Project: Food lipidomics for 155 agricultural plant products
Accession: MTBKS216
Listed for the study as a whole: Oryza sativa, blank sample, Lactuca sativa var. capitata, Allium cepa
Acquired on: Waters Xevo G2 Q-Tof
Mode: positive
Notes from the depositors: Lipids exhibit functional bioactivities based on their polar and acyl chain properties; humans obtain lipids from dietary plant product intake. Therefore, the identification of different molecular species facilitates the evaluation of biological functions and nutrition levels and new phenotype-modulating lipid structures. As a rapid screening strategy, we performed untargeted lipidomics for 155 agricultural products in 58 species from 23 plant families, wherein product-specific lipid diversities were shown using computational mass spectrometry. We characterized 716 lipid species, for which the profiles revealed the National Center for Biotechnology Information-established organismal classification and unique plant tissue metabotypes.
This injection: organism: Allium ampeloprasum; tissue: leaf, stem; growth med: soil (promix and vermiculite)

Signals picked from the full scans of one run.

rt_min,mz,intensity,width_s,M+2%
8.78,171.1492,3.3e2,8,-
8.78,784.5769,3.2e2,7,-
8.78,888.7959,3.0e2,4,-
8.78,873.6217,2.8e2,7,-
8.79,969.7791,6.9e2,5,-
8.79,1007.8254,5.1e2,6,-
8.79,338.3374,5.1e2,3,-
8.79,927.8168,1.0e3,5,-
8.79,1055.6854,1.0e3,4,-
8.79,759.5691,5.0e2,4,-
8.80,147.9307,9.7e2,35,-
8.80,690.5068,6.5e2,6,-
8.80,679.6363,3.6e2,6,-
8.80,855.7465,3.2e2,5,-
8.80,1008.8845,2.8e2,5,-
8.81,713.6744,7.5e2,5,-
8.81,891.8271,5.4e2,5,-
8.81,279.1591,3.6e2,3,-
8.81,1025.8943,2.6e2,5,-
8.82,967.8578,8.5e2,4,-
8.82,1053.6860,6.9e2,7,-
8.82,679.6202,5.1e2,5,-
8.82,879.8089,4.9e2,3,-
8.82,1023.8778,4.3e2,7,-
8.82,1055.7202,4.2e2,6,-
8.82,369.3424,3.7e2,4,-
8.83,777.7868,4.0e2,3,-
8.83,392.2916,3.5e2,7,-
8.84,1022.9011,1.1e3,6,-
8.84,891.8120,5.4e2,5,-
8.84,832.7769,4.8e2,3,-
8.84,692.6989,3.5e2,4,-
8.84,873.5757,3.4e2,4,-
8.86,704.6329,7.6e2,5,-
8.86,708.7192,7.3e2,3,-
8.86,546.5103,7.0e2,3,-
8.86,392.2845,6.0e2,6,-
8.86,881.6236,5.0e2,3,-
8.86,383.3750,4.8e2,3,-
8.86,1024.8959,4.3e2,7,-
8.87,698.6753,5.0e2,4,-
8.87,697.4601,3.2e2,4,-
8.87,760.5600,3.1e2,4,-
8.87,1022.8379,2.9e2,2,-
8.87,831.7723,4.3e2,3,-
8.88,1005.8348,1.4e3,2,-
8.88,719.7332,8.7e2,7,-
8.88,872.5721,7.7e2,9,-
8.88,691.6873,6.6e2,3,-
8.88,758.5577,6.5e2,2,-
8.88,838.7618,5.2e2,2,-
8.88,967.8466,4.3e2,2,-
8.88,780.5504,3.3e2,5,-
8.88,1005.8594,1.2e3,2,-
8.88,722.7360,1.1e3,3,-
8.88,758.5922,4.8e2,1,-
8.88,879.6283,3.9e2,6,-
8.88,188.9578,1.2e3,6,-
8.88,537.4381,8.5e2,5,-
8.88,546.5043,8.3e2,2,-
8.88,705.7012,5.6e2,1,-
8.88,892.8320,4.5e2,2,-
8.88,919.8312,4.2e2,3,-
8.88,905.8158,3.9e2,2,-
8.88,890.8090,3.4e2,2,-
8.89,714.5094,8.6e2,6,-
8.89,894.5494,6.2e2,4,-
8.89,756.5451,6.0e2,2,-
8.89,881.6335,5.2e2,4,-
8.89,835.7241,3.5e2,3,-
8.89,1054.7030,3.0e2,2,-
8.89,1007.8409,2.9e2,2,-
8.89,736.7526,1.5e3,4,-
8.89,851.7857,7.3e2,1,-
8.89,782.5639,6.4e2,5,-
8.89,879.8210,4.9e2,2,-
8.89,946.8616,4.0e2,2,-
8.89,836.7387,4.0e2,3,-
8.89,279.1599,3.6e2,3,-
8.89,778.8000,3.3e2,2,-
8.90,777.7844,3.6e2,2,-
8.90,831.7757,3.0e2,2,-
8.90,139.1202,3.0e2,3,-
8.90,167.0344,4.2e2,8,-
8.90,723.7366,3.7e2,3,-
8.90,993.8704,3.3e2,3,-
8.90,882.6054,3.1e2,1,-
8.90,720.7415,2.7e2,2,-
8.91,758.5715,5.9e2,11,-
8.91,708.7271,3.3e2,3,-
8.91,917.8291,1.1e3,6,-
8.91,918.8265,1.0e3,6,-
8.91,872.5755,8.9e2,3,-
8.91,760.7151,4.6e2,2,-
8.91,704.6471,4.6e2,2,-
8.91,705.7215,3.9e2,3,-
8.91,575.5067,3.7e2,1,-
8.91,894.5603,3.2e2,4,-
8.91,836.7262,2.8e2,2,-
8.91,803.7481,6.3e2,4,-
8.91,881.7571,5.4e2,4,-
8.91,907.7716,4.6e2,3,-
8.92,690.5155,9.2e2,4,-
8.92,720.6617,8.9e2,6,-
8.92,853.7275,6.1e2,6,-
8.92,759.6752,5.0e2,3,-
8.92,111.0919,3.4e2,7,-
8.92,712.4810,3.3e2,3,-
8.92,203.1756,3.2e2,4,-
8.92,809.5273,2.9e2,2,-
8.92,188.9567,5.9e2,1,-
8.92,299.2759,4.5e2,1,-
8.92,171.1452,3.0e2,6,-
8.93,953.8347,4.0e2,6,-
8.93,723.6069,3.9e2,2,-
8.93,675.5782,3.8e2,1,-
8.93,879.7474,4.9e2,4,-
8.93,537.4568,3.4e2,4,-
8.94,802.7385,8.8e2,5,-
8.94,878.8209,8.0e2,4,-
8.94,904.7965,4.2e2,5,-
8.94,695.6505,3.9e2,2,-
8.94,668.6235,3.8e2,4,-
8.95,205.1966,4.8e2,3,-
8.96,147.9318,1.0e3,14,-
8.96,697.5953,7.3e2,4,-
8.96,733.6532,7.1e2,7,-
8.96,688.5019,5.8e2,2,-
8.96,734.6942,5.2e2,4,-
8.96,675.6068,4.8e2,3,-
8.96,1342.2524,3.7e2,4,-
8.96,697.5853,7.9e2,6,-
8.96,690.5035,6.9e2,4,-
8.96,392.2824,3.5e2,5,-
8.96,864.8019,3.5e2,2,-
8.96,130.0501,3.3e2,8,-
8.96,716.5337,3.3e2,3,-
8.97,871.5719,1.3e3,4,-
8.97,1369.2588,4.6e2,4,-
8.97,943.8506,4.4e2,5,-
8.97,979.8477,4.1e2,6,-
8.97,207.1569,4.0e2,4,-
8.98,734.6712,7.0e2,7,-
8.98,740.7222,6.9e2,7,-
8.98,893.5753,2.7e2,3,-
8.99,838.7818,8.6e2,3,-
8.99,1368.2384,8.5e2,5,-
8.99,740.7330,6.2e2,4,-
8.99,979.8304,5.1e2,5,-
8.99,952.8374,3.6e2,4,-
8.99,691.5097,3.6e2,9,-
9.00,783.5140,6.6e2,4,-
9.00,667.6335,6.0e2,3,-
9.00,865.7912,5.1e2,3,-
9.00,879.6095,4.3e2,4,-
9.00,327.3110,4.0e2,4,-
9.00,759.5815,3.6e2,11,-
9.01,929.8571,5.1e2,5,-
9.01,392.2897,3.5e2,4,-
9.01,695.6252,3.0e2,5,-
9.02,831.7693,1.4e3,6,-
9.02,217.1918,4.0e2,3,-
9.02,1125.9188,3.4e2,5,-
9.02,241.2033,2.8e2,3,-
9.03,1382.2642,5.9e2,5,-
9.03,537.4499,4.8e2,6,-
9.04,694.6512,1.3e3,3,-
9.04,149.0203,6.5e2,7,-
9.04,690.4937,5.8e2,6,-
9.04,1022.8921,9.7e2,4,-
9.04,978.8324,5.3e2,9,-
9.04,411.3856,3.4e2,2,-
9.04,712.4966,3.3e2,3,-
9.04,697.5953,3.1e2,2,-
9.04,1369.2557,3.0e2,2,-
9.05,758.5638,6.5e2,5,-
9.05,995.8649,6.4e2,1,-
9.05,209.0776,2.8e2,6,-
9.05,170.1290,1.0e3,3,-
9.05,1022.9103,8.8e2,3,-
9.05,714.5200,6.7e2,2,-
9.05,735.6820,3.1e2,7,-
9.05,904.8188,2.9e2,3,-
9.05,727.5778,2.8e2,2,-
9.06,1381.2643,4.3e2,4,-
9.06,782.5764,4.0e2,4,-
9.06,118.0863,3.6e2,10,-
9.06,575.5090,2.8e2,1,-
9.06,872.5823,8.1e2,2,-
9.06,203.1796,6.0e2,5,-
9.06,714.4881,5.4e2,2,-
9.06,279.1575,4.4e2,11,-
9.06,695.4582,2.8e2,4,-
9.07,758.5798,7.3e2,1,-
9.07,713.5585,4.7e2,2,-
9.07,718.6670,3.7e2,2,-
9.07,423.3969,3.5e2,2,-
9.07,784.5884,3.0e2,2,-
9.07,1164.9953,2.9e2,3,-
9.07,928.8079,8.0e2,2,-
